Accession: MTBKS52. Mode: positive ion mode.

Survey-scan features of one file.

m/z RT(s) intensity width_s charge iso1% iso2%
257.228 476 3.3e1 8 - - -
169.982 476 1.7e1 5 - - -
682.261 476 1.7e1 3 - - -
679.255 478 1.5e1 5 - - -
639.242 478 3.4e1 9 - - -
111.985 478 2.8e1 8 - - -
159.971 478 1.1e1 4 - - -
532.297 479 1.7e1 8 - - -
568.320 479 2.6e1 8 - - -
171.996 479 1.1e1 6 - - -
640.236 480 1.1e1 5 - - -
169.979 480 1.9e1 4 - - -
114.973 480 1.5e1 7 - - -
241.880 483 1.4e1 3 - - -
145.930 484 1.4e1 7 - - -
111.518 484 1.2e1 6 - - -
154.993 485 1.9e1 8 - - -
111.980 485 1.8e1 3 - - -
139.989 486 2.1e1 11 - - -
236.942 486 1.3e1 5 - - -
184.984 488 1.3e1 5 - - -
171.994 491 1.3e1 6 - - -
143.962 492 1.6e1 7 - - -
149.025 492 1.4e1 7 - - -
154.990 492 1.6e1 11 - - -
241.886 493 1.7e1 7 - - -
158.007 493 1.6e1 5 - - -
145.930 493 1.4e1 8 - - -
139.993 495 2.0e1 5 - - -
111.521 496 1.5e1 8 - - -
100.508 497 2.1e1 27 - - -
159.968 497 1.5e1 5 - - -
171.998 498 1.5e1 9 - - -
139.987 499 2.5e1 3 - - -
186.957 500 3.8e1 3 - - -
154.995 500 1.5e1 4 - - -
112.956 500 1.4e1 10 - - -
156.975 504 1.1e1 3 - - -
111.985 505 2.5e1 9 - - -
130.007 506 1.1e1 3 - - -
169.979 507 1.8e1 17 - - -
115.965 507 2.1e1 21 - - -
158.007 508 1.4e1 4 - - -
111.984 509 2.8e1 26 - - -
242.889 509 1.1e1 3 - - -
186.959 509 5.3e1 16 - - -
111.522 511 1.1e1 10 - - -
139.990 512 2.1e1 8 - - -
158.000 512 1.5e1 4 - - -
184.983 512 1.3e1 4 - - -
115.967 513 1.9e1 7 - - -
159.963 514 1.7e1 7 - - -
117.960 514 1.1e1 5 - - -
241.884 516 1.6e1 6 1 26 -
158.004 516 1.3e1 4 - - -
265.104 519 1.1e1 4 - - -
130.970 520 5.3e1 4 - - -
182.972 521 2.0e1 5 - - -
111.520 521 1.3e1 15 - - -
112.956 522 1.1e1 4 - - -
154.993 523 1.8e1 9 - - -
171.997 525 1.4e1 6 - - -
115.965 526 2.1e1 17 - - -
143.964 527 1.5e1 3 - - -
112.518 527 1.1e1 4 - - -
145.930 529 1.2e1 5 - - -
143.959 530 1.1e1 3 - - -
112.961 531 1.3e1 5 - - -
154.995 533 1.4e1 7 - - -
141.964 533 4.3e1 3 - - -
139.982 536 2.0e1 4 - - -
186.957 537 4.3e1 23 - - -
275.202 537 1.9e1 3 - - -
169.980 538 1.8e1 16 - - -
115.965 539 1.6e1 7 - - -
143.964 539 1.4e1 13 - - -
111.988 539 2.1e1 4 - - -
130.004 540 1.1e1 7 - - -
182.985 540 1.1e1 5 - - -
158.004 541 1.2e1 3 - - -
139.994 542 1.7e1 3 - - -
130.968 542 4.9e1 53 - - -
486.090 543 2.6e1 3 - - -
112.963 543 1.7e1 7 - - -
281.105 544 2.1e1 6 - - -
411.172 544 1.2e1 6 - - -
171.996 544 1.2e1 3 - - -
474.245 544 4.9e1 8 - - -
425.139 544 2.7e1 6 - - -
147.064 544 1.6e1 4 - - -
121.065 545 4.8e1 12 - - -
419.226 545 4.6e1 12 - - -
466.217 545 4.2e1 7 - - -
154.988 545 1.6e1 4 - - -
169.975 545 1.6e1 7 - - -
489.112 545 1.3e1 4 - - -
114.973 546 1.6e1 2 - - -
182.985 548 1.2e1 3 - - -
796.339 548 1.5e1 7 - - -
186.960 551 3.7e1 5 1 19 -
486.101 551 2.1e1 9 - - -
369.172 551 1.5e1 5 - - -
474.254 552 3.7e1 4 - - -
405.206 552 1.6e1 6 - - -
147.065 552 1.3e1 6 - - -
404.206 552 3.3e1 3 - - -
434.239 553 2.1e1 5 - - -
281.102 553 1.7e1 4 - - -
169.976 553 1.8e1 5 - - -
115.964 554 2.0e1 13 - - -
114.969 555 1.2e1 9 - - -
139.990 557 2.4e1 10 - - -
154.994 558 1.7e1 6 - - -
111.521 558 1.7e1 7 - - -
241.885 558 1.6e1 7 - - -
337.275 559 1.7e1 5 - - -
115.966 559 2.0e1 6 - - -
158.003 560 1.7e1 7 - - -
159.968 560 1.3e1 10 - - -
112.962 560 1.2e1 6 - - -
184.986 561 1.2e1 6 - - -
115.963 562 1.8e1 4 - - -
111.984 564 2.3e1 16 - - -
114.967 566 1.1e1 3 - - -
111.982 567 1.7e1 4 - - -
171.996 567 1.4e1 20 - - -
112.961 568 1.3e1 6 - - -
182.981 569 1.8e1 6 - - -
140.996 569 1.2e1 9 - - -
186.956 570 4.2e1 9 - - -
100.508 571 2.1e1 29 - - -
141.961 572 4.9e1 19 - - -
241.889 572 1.5e1 5 - - -
186.961 573 4.1e1 4 - - -
139.988 573 2.5e1 26 - - -
111.980 573 2.0e1 3 - - -
114.972 573 1.2e1 6 - - -
159.965 574 1.7e1 5 - - -
111.985 576 2.0e1 10 - - -
241.887 576 1.9e1 4 - - -
143.965 576 1.2e1 3 - - -
110.018 577 3.1e1 5 - - -
143.959 580 1.5e1 4 - - -
184.984 580 1.5e1 4 - - -
169.980 581 1.5e1 4 - - -
115.964 582 2.0e1 5 - - -
158.006 582 1.4e1 4 - - -
112.959 584 1.3e1 5 - - -
1179.866 584 1.1e1 9 - - -
1179.120 584 1.1e1 3 2 94 -
111.519 585 1.9e1 6 - - -
128.952 586 4.3e1 16 - - -
141.958 587 4.3e1 10 - - -
159.963 587 1.4e1 8 - - -
141.963 587 3.8e1 3 - - -
154.992 587 1.5e1 8 - - -
943.910 587 1.2e1 4 - - -
112.518 589 1.5e1 4 - - -
139.989 590 2.8e1 21 - - -
111.520 591 1.5e1 5 - - -
953.495 591 1.3e1 7 - - -
115.966 592 2.3e1 20 - - -
241.884 592 2.1e1 7 - - -
154.986 593 1.7e1 4 - - -
953.481 593 1.1e1 4 - - -
159.968 593 1.4e1 8 - - -
1179.629 593 1.3e1 4 - - -
158.001 593 1.3e1 5 - - -
186.961 594 4.7e1 11 - - -
943.905 594 1.1e1 3 - - -
130.969 596 3.6e1 12 - - -
184.984 596 1.8e1 10 - - -
111.522 598 2.0e1 6 - - -
154.993 598 1.6e1 5 - - -
953.292 598 1.2e1 9 - - -
446.252 600 1.7e1 5 - - -
169.981 600 1.2e1 4 - - -
1191.612 600 1.2e1 8 - - -
184.988 601 1.9e1 7 - - -
182.987 601 1.5e1 4 - - -
159.963 601 1.3e1 8 - - -
112.966 603 1.7e1 5 - - -
158.004 603 1.4e1 11 - - -
112.516 603 1.4e1 10 - - -
113.013 603 1.2e1 5 - - -
460.263 604 2.2e1 7 - - -
140.996 605 1.7e1 6 - - -
141.963 606 3.4e1 4 - - -
112.960 606 1.3e1 8 - - -
130.965 607 3.5e1 6 - - -
111.983 608 2.2e1 8 - - -
154.994 608 1.5e1 9 - - -
1032.539 608 1.2e1 5 - - -
113.015 608 1.2e1 9 - - -
102.032 608 1.1e1 4 - - -
141.959 609 3.8e1 5 - - -
186.958 610 4.0e1 17 - - -
115.964 610 2.3e1 11 - - -
100.510 611 2.0e1 7 - - -
113.965 611 5.8e1 101 - - -
128.952 611 3.6e1 28 - - -
241.889 611 1.5e1 8 - - -
460.266 612 2.0e1 5 - - -
135.119 612 1.2e1 5 - - -
360.311 612 3.4e1 4 1 27 -
381.256 612 2.4e1 6 - - -
191.183 612 1.1e1 3 - - -
141.962 613 3.7e1 5 - - -
367.649 613 2.6e1 4 - - -
243.213 613 2.4e1 6 - - -
732.292 613 2.2e1 8 - - -
733.283 613 1.7e1 5 - - -
143.963 613 1.6e1 5 - - -
731.300 613 5.1e1 4 - - -
261.222 613 4.9e1 12 - - -
677.377 613 2.7e1 8 1 44 -
673.315 613 1.3e1 5 - - -
366.646 613 1.3e1 10 - - -
346.299 614 2.8e1 9 - - -
139.990 614 2.3e1 4 - - -
338.237 614 1.7e1 3 - - -
705.835 614 1.6e1 5 2 88 -
695.407 614 3.4e1 5 1 41 -
368.143 614 3.2e1 11 - - -
705.325 614 2.1e1 9 1 67 31
704.812 614 1.2e1 6 - - -
366.145 615 4.1e1 5 - - -
360.307 615 3.8e1 7 - - -
169.980 615 1.3e1 4 - - -
704.323 615 2.2e1 5 - - -
571.238 615 1.8e1 11 - - -
337.239 616 4.1e1 6 - - -
186.963 616 4.0e1 16 - - -
337.233 616 5.0e1 4 - - -
346.291 617 2.6e1 6 - - -
112.515 617 1.4e1 8 - - -
159.964 617 1.1e1 7 - - -
369.147 618 1.3e1 6 - - -
660.365 620 2.5e1 5 - - -
184.987 620 2.0e1 7 - - -
141.961 620 4.6e1 10 - - -
706.323 620 1.2e1 4 - - -
186.959 621 3.9e1 5 - - -
112.963 621 1.2e1 10 - - -
381.262 621 4.9e1 9 - - -
677.366 622 2.4e1 5 - - -
515.314 622 1.6e1 3 - - -
335.262 622 5.5e1 3 - - -
695.396 622 2.7e1 6 - - -
346.296 622 2.2e1 5 - - -
498.308 623 3.1e1 7 - - -
390.326 623 2.5e1 11 - - -
141.002 623 1.2e1 5 - - -
677.385 624 2.9e1 4 - - -
404.344 624 2.6e1 5 1 23 -
732.293 624 1.6e1 2 - - -
337.235 624 3.1e1 3 - - -
111.519 624 2.5e1 44 - - -
696.403 624 1.5e1 7 - - -
335.257 625 5.6e1 16 - - -
492.268 625 2.0e1 5 - - -
143.959 625 1.5e1 3 - - -
569.231 625 1.3e1 8 - - -
113.016 626 1.4e1 13 - - -
112.517 626 1.3e1 4 - - -
366.142 626 3.4e1 7 - - -
731.287 627 5.0e1 16 - - -
660.367 627 2.9e1 4 - - -
261.219 627 4.7e1 4 - - -
695.404 627 4.3e1 9 - - -
130.968 627 4.3e1 24 - - -
186.959 627 3.1e1 3 - - -
367.645 627 1.9e1 11 - - -
336.260 627 1.5e1 4 - - -
705.824 627 1.2e1 10 - - -
112.958 628 1.7e1 5 - - -
141.964 629 5.0e1 11 - - -
243.206 629 1.3e1 10 - - -
111.983 629 1.2e1 8 - - -
115.966 629 2.6e1 22 - - -
182.986 629 1.4e1 7 - - -
184.985 631 2.0e1 6 - - -
130.971 632 4.1e1 5 - - -
110.018 632 3.5e1 82 - - -
732.286 633 1.8e1 5 - - -
100.012 633 1.2e1 5 - - -
617.261 633 1.7e1 5 - - -
140.994 633 1.3e1 4 - - -
617.245 634 1.6e1 5 - - -
182.989 634 1.1e1 5 - - -
169.982 634 1.2e1 10 - - -
184.992 635 1.7e1 4 - - -
733.288 635 1.1e1 4 - - -
659.358 635 1.8e1 3 - - -
139.987 636 3.3e1 10 - - -
243.201 636 1.2e1 3 - - -
113.013 636 1.2e1 7 - - -
540.309 637 2.2e1 7 - - -
111.985 637 1.5e1 4 - - -
130.967 637 3.1e1 16 - - -
367.149 637 3.1e1 5 - - -
492.275 637 2.7e1 6 1 44 -
139.990 638 3.6e1 23 - - -
143.962 638 2.1e1 7 - - -
154.993 639 1.7e1 8 - - -
336.265 639 1.2e1 7 - - -
113.016 640 1.4e1 6 - - -
477.274 641 2.7e1 3 - - -
701.356 641 1.9e1 3 - - -
140.996 641 1.4e1 5 - - -
515.317 641 1.8e1 5 - - -
141.960 642 4.1e1 15 - - -
261.221 642 3.0e1 4 - - -
128.951 642 3.6e1 6 - - -
367.146 642 3.5e1 3 - - -
111.522 643 2.4e1 8 - - -
617.255 643 1.7e1 5 1 41 -
492.269 643 1.6e1 3 - - -
368.143 643 1.5e1 8 - - -
497.313 643 2.3e1 4 - - -
732.285 643 1.5e1 3 - - -
595.283 643 1.2e1 4 - - -
184.985 644 1.8e1 10 - - -
335.262 644 3.9e1 8 - - -
186.961 645 3.9e1 7 - - -
115.965 645 2.2e1 6 - - -
477.283 645 2.0e1 3 - - -
141.001 645 1.2e1 4 - - -
492.278 645 1.5e1 6 - - -
117.964 645 1.3e1 3 - - -
128.954 647 3.4e1 9 - - -
241.890 647 1.6e1 7 - - -
184.984 650 1.9e1 4 - - -
141.962 652 4.2e1 7 - - -
186.959 653 4.6e1 5 - - -
577.278 654 1.2e1 4 - - -
100.508 655 2.8e1 36 - - -
111.521 656 2.6e1 4 - - -
140.995 656 1.7e1 6 - - -
348.137 656 1.2e1 6 - - -
130.966 658 2.8e1 9 - - -
158.004 658 1.1e1 7 - - -
169.978 658 1.1e1 3 - - -
186.963 659 3.4e1 3 - - -
184.983 659 2.8e1 7 - - -
115.965 659 2.3e1 24 - - -
165.988 659 1.3e1 4 - - -
102.033 659 1.1e1 5 - - -
113.017 660 1.7e1 4 - - -
128.953 661 3.1e1 30 - - -
112.518 661 1.4e1 5 - - -
701.367 661 1.7e1 3 - - -
111.982 661 1.5e1 7 - - -
241.882 661 1.3e1 4 - - -
111.518 662 2.1e1 19 - - -
140.996 662 1.6e1 3 - - -
487.245 662 5.1e1 4 - - -
559.181 663 1.5e1 4 - - -
145.956 663 1.6e1 6 - - -
506.266 664 2.0e1 5 - - -
184.991 664 1.7e1 3 - - -
335.256 664 1.5e1 5 - - -
488.257 664 1.9e1 5 - - -
561.168 664 1.8e1 9 - - -
141.964 665 3.8e1 5 - - -
559.169 665 2.3e1 5 - - -
278.220 665 4.3e1 6 - - -
112.516 665 1.2e1 3 - - -
333.134 666 1.2e1 6 - - -
487.249 667 5.0e1 6 - - -
186.963 667 3.6e1 7 - - -
184.988 667 2.5e1 7 - - -
528.236 667 2.2e1 4 - - -
117.960 667 1.3e1 7 - - -
461.185 667 1.1e1 6 - - -
143.958 668 1.8e1 4 - - -
337.271 669 4.2e1 7 - - -
558.174 669 2.0e1 5 - - -
169.983 670 1.4e1 4 - - -
1014.792 670 1.2e1 6 - - -
186.958 670 2.9e1 3 - - -
522.341 671 5.4e1 6 - - -
182.989 671 1.1e1 6 - - -
130.968 671 2.6e1 19 - - -
469.232 671 2.1e1 5 - - -
113.015 671 1.6e1 12 - - -
701.379 671 1.5e1 4 - - -
1353.047 671 1.2e1 5 - - -
111.985 671 1.2e1 11 - - -
452.245 672 2.5e1 7 - - -
488.249 672 1.7e1 8 - - -
101.071 672 1.1e1 4 - - -
1352.725 672 1.3e1 5 - - -
1018.793 674 1.2e1 4 - - -
1353.399 674 1.2e1 2 - - -
633.195 674 3.1e1 5 - - -
487.242 675 5.3e1 6 - - -
141.963 675 3.6e1 15 - - -
601.267 675 2.9e1 9 - - -
480.288 675 1.6e1 5 - - -
